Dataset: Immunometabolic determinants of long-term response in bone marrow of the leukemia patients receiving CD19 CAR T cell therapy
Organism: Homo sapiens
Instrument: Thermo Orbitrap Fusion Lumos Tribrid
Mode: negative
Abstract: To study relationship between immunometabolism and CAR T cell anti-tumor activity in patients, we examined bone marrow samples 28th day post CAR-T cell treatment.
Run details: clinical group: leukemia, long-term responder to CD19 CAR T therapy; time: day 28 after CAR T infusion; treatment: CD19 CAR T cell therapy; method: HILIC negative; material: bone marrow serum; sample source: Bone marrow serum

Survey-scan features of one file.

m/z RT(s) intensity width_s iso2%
317.0992 202 8.3e4 14 -
258.0813 203 1.5e5 16 -
101.0264 203 8.3e4 29 -
320.0738 203 8.9e4 12 -
195.1391 203 7.1e4 114 -
267.1085 204 6.4e5 18 -
293.0523 204 2.3e5 14 -
87.0451 205 3.2e5 28 -
145.0142 205 2.0e5 23 -
190.0357 205 7.3e4 26 -
149.9447 206 8.7e4 76 -
112.0404 206 7.5e4 27 -
281.0894 207 1.3e5 10 -
208.9855 207 9.5e4 22 -
132.8678 207 7.8e4 37 -
305.0127 207 9.0e5 21 -
485.2033 207 1.0e5 15 -
173.0091 208 1.2e6 20 -
189.0041 208 8.5e4 19 -
157.1234 208 7.4e4 93 -
111.0088 208 7.0e5 23 -
359.9792 208 1.7e5 17 -
347.0257 208 1.1e5 14 -
236.0048 209 2.4e5 23 -
255.0189 209 1.2e5 18 -
738.5094 209 8.4e4 15 -
225.0630 209 3.3e5 14 -
83.0138 209 2.0e5 25 -
307.0672 209 1.0e5 22 -
174.0125 209 8.3e4 19 -
181.0119 209 7.9e4 18 -
142.9986 210 1.1e6 21 -
129.0193 210 1.0e6 72 -
314.1112 210 1.7e5 21 -
146.9084 210 6.6e4 42 -
467.3016 210 6.6e4 14 -
99.0088 211 1.2e6 24 -
309.0829 211 3.3e5 52 -
288.9294 211 1.2e5 24 -
102.0196 211 9.9e4 34 -
341.1105 211 7.3e4 14 -
295.0307 211 4.7e5 25 -
228.9934 212 8.5e5 21 -
277.0201 212 1.8e5 20 -
499.2933 212 1.1e5 29 -
308.9557 212 7.6e4 12 -
160.0404 212 1.3e5 52 -
112.0153 213 3.5e5 117 -
130.0227 213 6.7e4 63 -
147.0299 213 9.1e4 39 -
147.0121 213 6.7e4 31 -
158.9451 214 1.8e5 74 -
125.8999 214 7.6e4 77 -
248.9604 214 6.6e4 22 -
740.5246 214 9.1e4 13 -
93.0346 215 1.8e5 19 -
160.9356 216 5.0e5 32 -
498.2900 216 3.5e5 30 -
247.0728 216 1.3e5 21 -
742.5404 216 9.7e4 13 -
605.4072 216 8.8e4 12 -
445.3176 217 9.6e4 12 -
124.0403 218 2.9e5 21 -
263.9399 218 1.5e5 50 -
134.0472 219 1.5e5 16 -
161.9356 219 8.0e4 28 -
153.9816 220 1.0e5 27 -
598.3374 223 1.3e5 22 -
288.0185 223 7.9e4 25 -
714.5092 224 1.2e5 13 -
215.0020 224 1.7e5 45 -
290.9688 224 1.1e5 29 -
591.3913 224 8.2e4 19 -
245.0134 224 7.4e4 28 -
204.0871 225 1.1e5 21 -
200.1292 225 6.6e4 26 -
263.9497 227 1.2e5 39 -
285.8879 227 8.4e4 21 -
212.0023 227 8.3e4 45 -
75.0087 227 5.7e5 46 -
215.1288 227 6.7e4 68 -
365.2675 227 6.6e4 44 -
174.9340 228 1.5e5 109 -
121.0777 228 1.0e5 56 -
202.0334 228 9.7e4 20 -
238.9129 228 6.8e4 22 -
432.9539 228 6.5e4 34 -
213.0171 229 4.3e5 48 -
161.9136 229 7.2e4 28 -
215.0142 229 1.8e5 39 -
216.8537 229 7.5e4 29 -
299.0752 229 6.5e4 95 -
209.0667 230 1.5e5 14 -
185.0222 230 8.0e4 36 -
103.0037 232 5.7e5 48 -
199.0588 232 3.3e5 28 -
93.0094 232 9.8e4 57 -
474.9645 233 1.0e5 155 -
509.3449 233 7.6e4 34 -
295.1035 233 4.5e5 30 -
331.9843 233 8.0e4 26 -
375.1792 233 6.5e4 40 -
71.0502 235 1.6e5 24 -
311.1854 235 6.7e4 10 -
118.0590 235 1.2e6 28 -
167.0826 235 6.9e4 36 -
286.0150 236 4.4e5 29 -
612.3891 236 1.3e5 26 -
300.0307 236 7.6e4 15 -
257.1011 236 1.0e5 23 -
281.1243 236 8.8e4 20 -
199.9782 237 1.0e5 26 -
227.0538 238 1.9e5 23 -
265.0191 238 1.5e5 11 -
119.0598 238 1.4e5 27 -
214.0214 238 1.0e5 10 -
152.0295 238 1.9e5 14 -
117.0530 238 1.9e5 31 -
117.0619 238 1.2e5 26 -
283.9994 238 7.7e4 35 -
179.0349 239 1.9e5 33 -
117.0582 239 5.4e5 27 -
291.0722 239 1.4e5 49 -
348.0769 239 1.2e5 13 -
383.1075 241 8.3e4 13 -
347.0734 241 8.1e5 14 -
79.9573 241 2.4e5 104 -
211.9768 241 1.5e5 25 -
250.9514 241 7.3e4 14 -
115.9207 242 7.1e4 82 -
100.9336 242 6.6e4 37 -
124.9715 242 1.1e5 107 -
112.0590 243 7.3e4 21 -
366.1536 243 3.1e5 19 -
153.0305 243 9.6e4 24 -
317.0629 243 8.6e4 19 -
358.0587 244 1.8e5 17 -
88.0040 244 1.2e5 103 -
134.8946 245 4.9e5 79 -
239.0597 245 3.6e5 95 -
359.1098 245 1.6e5 16 -
118.9327 245 9.7e4 84 -
373.1255 245 7.7e4 16 -
200.0024 245 6.7e4 30 -
328.0399 245 6.6e4 14 -
537.2462 245 2.3e5 18 -
112.0575 246 1.4e5 21 -
339.0505 246 6.9e4 10 -
223.0823 246 4.9e5 22 -
282.0394 246 1.5e5 17 -
163.0612 247 9.3e5 20 -
325.0655 247 7.9e5 17 -
200.0565 247 7.4e5 18 -
181.0718 247 5.7e5 18 -
363.1413 247 1.1e5 13 -
353.2163 247 7.0e4 160 -
243.0543 247 1.7e5 13 -
123.9791 247 6.6e4 99 -
412.0219 248 3.6e5 19 -
360.9983 248 3.4e5 19 -
160.9374 248 1.8e5 20 -
555.2388 248 1.2e5 17 -
251.0773 248 8.2e4 16 -
487.1323 249 4.1e5 13 -
305.0992 249 3.9e5 18 -
140.0353 249 2.7e5 18 -
243.0810 249 1.6e5 18 -
308.0629 249 9.2e4 14 -
82.0298 249 2.9e5 16 -
122.0247 249 1.7e5 20 -
110.0248 251 1.0e6 18 -
152.0353 251 3.9e5 18 -
342.9875 251 1.5e5 15 -
367.0454 251 1.1e5 20 -
364.0636 251 9.1e4 17 -
569.2547 251 8.2e4 18 -
361.9999 251 7.5e4 16 -
208.9854 251 7.1e4 23 -
111.0200 251 8.6e5 18 -
353.0604 251 4.9e5 15 -
121.0506 251 4.9e5 19 -
313.1646 251 1.7e5 102 -
417.0790 251 1.4e5 15 -
448.1367 251 1.3e5 15 -
313.1195 251 1.1e5 57 -
158.9468 251 8.5e4 34 -
182.0458 251 6.4e4 19 -
328.0788 252 1.6e5 15 -
401.0829 252 1.4e5 8 -
334.0975 252 1.4e5 18 -
84.0091 252 1.0e5 16 -
247.0826 252 7.3e4 21 -
251.0958 252 6.7e4 92 -
178.2957 252 1.2e5 3 -
155.0463 252 1.0e5 23 -
174.0408 252 8.5e4 18 -
144.0020 252 6.4e4 15 -
290.9451 253 1.5e5 11 -
495.1185 253 8.7e4 13 -
220.0089 253 7.1e4 19 -
94.0298 253 8.6e4 26 -
171.0079 253 7.7e4 18 -
379.1010 254 8.7e5 10 -
191.0198 254 4.3e5 72 -
287.0027 254 1.8e5 37 -
631.3684 254 8.8e4 20 -
306.0161 254 8.3e4 22 -
654.3651 254 7.9e4 18 -
313.2386 254 6.9e4 61 -
333.0942 255 9.8e5 18 -
189.0041 255 8.1e4 36 -
174.0125 255 7.2e4 25 -
223.0473 255 2.8e5 19 -
140.9863 255 1.4e5 103 -
160.9374 255 1.3e5 15 -
99.0087 256 7.5e5 41 -
136.0282 256 4.5e5 18 -
281.0544 256 3.1e5 19 -
217.0342 256 2.6e5 20 -
135.0445 256 9.5e4 9 -
194.9059 257 2.2e5 2 -
630.3653 257 2.1e5 19 -
288.0187 257 7.0e4 13 -
127.0512 257 1.1e5 48 -
232.0593 257 1.1e5 28 -
283.0517 257 1.0e5 18 -
227.9997 257 8.7e4 25 -
255.0190 257 8.0e4 16 -
381.1168 257 7.4e4 11 -
341.1959 257 7.1e4 45 -
261.0252 258 3.8e5 26 -
308.0737 258 1.8e5 17 -
137.0355 258 1.1e5 20 -
355.0274 258 9.8e4 12 -
246.0325 258 9.2e4 14 -
359.9793 258 8.7e4 19 -
389.2913 258 7.9e4 7 -
134.0473 258 6.4e4 13 -
284.0888 259 4.0e5 21 -
135.0372 259 3.4e5 18 -
199.0070 259 8.2e4 96 -
372.1051 259 6.7e4 12 -
293.0518 259 2.1e5 16 -
313.1751 260 8.4e4 83 -
656.3809 260 8.2e4 16 -
658.3961 260 7.3e4 18 -
245.0292 260 8.3e5 17 -
149.0278 260 2.0e5 32 -
136.8916 260 1.7e5 25 -
303.9907 261 1.5e5 17 -
92.0254 262 1.1e6 19 -
205.0699 262 1.8e5 27 -
327.1909 262 7.9e4 85 -
234.9565 263 2.0e5 15 -
288.9294 263 1.3e5 19 -
161.9136 263 6.9e4 36 -
135.0448 263 8.9e4 13 -
291.9887 264 1.4e5 140 -
314.0648 266 8.6e4 20 -
226.9266 266 8.5e4 45 -
257.0779 266 4.0e5 19 -
298.1563 267 2.4e5 98 -
340.2033 267 3.0e5 98 -
198.0102 267 1.1e5 25 -
87.0128 268 1.3e5 34 -
285.8879 269 6.9e4 42 -
193.0717 269 6.5e4 11 -
144.9674 269 1.0e5 39 -
266.0599 269 9.2e4 39 -
319.2313 269 6.5e4 80 -
88.0124 270 9.0e5 3 -
165.0557 270 6.7e4 50 -
315.1273 270 1.3e5 33 -
284.0832 270 1.0e5 38 -
142.9441 270 8.1e4 87 -
253.0930 271 1.8e5 31 -
171.9864 273 1.9e5 37 -
240.0362 273 1.5e5 52 -
280.0674 273 8.5e4 50 -
421.1671 273 7.9e4 27 -
212.9108 273 7.2e4 38 -
265.0565 273 8.9e5 40 -
87.0111 273 7.7e5 33 -
583.3445 273 5.0e5 35 -
87.0070 273 3.6e5 28 -
607.3456 273 1.6e5 32 -
256.9688 273 1.2e5 33 -
128.0353 273 9.0e4 34 -
280.0287 273 7.9e4 35 -
256.0939 273 7.2e4 20 -
212.9805 274 1.1e5 30 -
403.1741 274 9.7e4 35 -
380.2080 274 7.9e4 21 -
257.9473 274 8.0e4 88 -
606.3424 275 4.9e5 33 -
209.0455 275 3.7e5 18 -
290.9688 275 1.1e5 42 -
307.0048 275 9.4e4 17 -
225.0437 275 7.4e4 31 -
610.3733 276 6.3e5 26 -
630.3423 276 1.3e5 20 -
584.3472 276 1.2e5 29 -
253.9737 276 6.6e4 34 -
232.0286 277 2.1e5 24 -
146.9659 278 6.5e4 41 -
611.3767 280 2.1e5 25 -
609.3610 280 1.7e5 30 -
264.0725 280 9.1e4 28 -
132.8678 280 8.9e4 51 -
97.0407 280 7.2e4 61 -
194.0459 280 7.0e4 27 -
632.3574 280 6.8e4 24 -
169.0118 282 4.6e5 34 -
462.2994 282 6.4e4 33 -
146.9084 283 1.0e5 15 -
608.3578 284 5.2e5 29 -
165.0768 284 5.0e5 19 -
149.9447 285 7.7e4 53 -
464.3149 286 9.9e4 29 -
285.2072 286 6.7e4 38 -
263.9497 287 1.2e5 40 -
83.0251 287 9.5e4 48 -
356.1716 287 7.6e4 39 -
170.9969 287 7.0e4 29 -
177.0227 288 4.3e5 31 -
160.9355 288 2.4e5 47 -
173.0819 288 6.8e4 36 -
240.9696 289 8.8e4 109 -
121.0295 290 6.5e5 28 -
581.3221 290 1.2e5 42 -
201.1133 290 7.9e4 50 -
161.0356 290 1.1e5 56 -
257.1759 290 6.5e4 71 -
159.0564 291 1.3e5 16 -
538.3521 291 9.9e4 25 -
269.0819 291 6.4e4 30 -
251.0785 291 9.7e4 17 -
179.0381 292 3.3e5 51 -
216.0778 292 6.6e4 35 -
530.3023 293 2.8e5 40 -
219.0775 293 1.5e5 49 -
558.3286 293 9.8e4 54 -
142.0203 293 9.2e4 43 -
103.9567 293 8.9e4 51 -
263.9399 293 1.6e5 27 -
612.2621 293 9.0e4 44 -
265.0748 294 3.2e5 65 -
159.0299 294 1.3e5 43 -
277.1446 294 7.5e4 57 -
197.0316 294 7.3e4 22 -
375.1792 294 6.9e4 24 -
498.2900 294 9.0e5 19 -
557.3213 294 3.6e5 51 -
147.9465 294 1.8e5 58 -
178.2969 294 1.8e5 3 -
125.8999 294 8.7e4 43 -
365.2675 294 7.0e4 22 -
111.0312 297 1.2e5 65 -
172.0880 297 7.5e4 27 -
156.9909 298 9.8e4 29 -
626.3474 298 7.2e4 14 -
436.2837 299 1.6e5 23 -
196.9943 299 1.2e5 27 -
508.3411 299 7.6e5 10 6
528.3100 299 1.9e5 16 -
585.3529 299 1.3e5 39 -
531.3057 299 8.0e4 36 -
530.3257 299 7.4e4 14 -
602.3475 300 5.9e5 20 -
604.3626 300 3.1e5 19 -
125.0356 300 1.5e5 53 -
125.9000 301 8.4e4 15 -
506.3254 302 9.4e5 21 -
603.3508 302 2.2e5 17 -
556.3180 302 1.0e5 9 -
164.0577 302 3.3e5 12 -
185.0432 302 1.0e5 17 -
624.3890 302 6.5e4 8 -
194.9886 303 1.1e5 37 -
110.0360 303 7.0e4 20 -
568.3626 304 2.0e5 15 -
430.2965 304 1.1e5 8 -
622.3736 304 6.8e4 13 -
504.3100 305 9.8e5 21 -
291.0334 305 1.9e5 32 -
598.3736 306 2.1e5 13 -
524.2787 306 2.0e5 27 -
636.3506 306 1.5e5 24 -
407.1691 306 1.3e5 42 -
557.3553 306 1.0e5 20 -
532.2999 306 9.2e4 45 -
537.3315 306 8.1e4 14 -
95.0251 307 1.0e6 48 -
341.9661 307 4.9e5 25 -
120.0203 307 2.1e5 37 -
73.0307 308 8.5e4 54 -
279.6142 308 1.5e5 16 -
554.3053 308 8.6e4 45 -
154.0986 309 2.1e5 41 -
554.3666 309 9.7e4 15 -
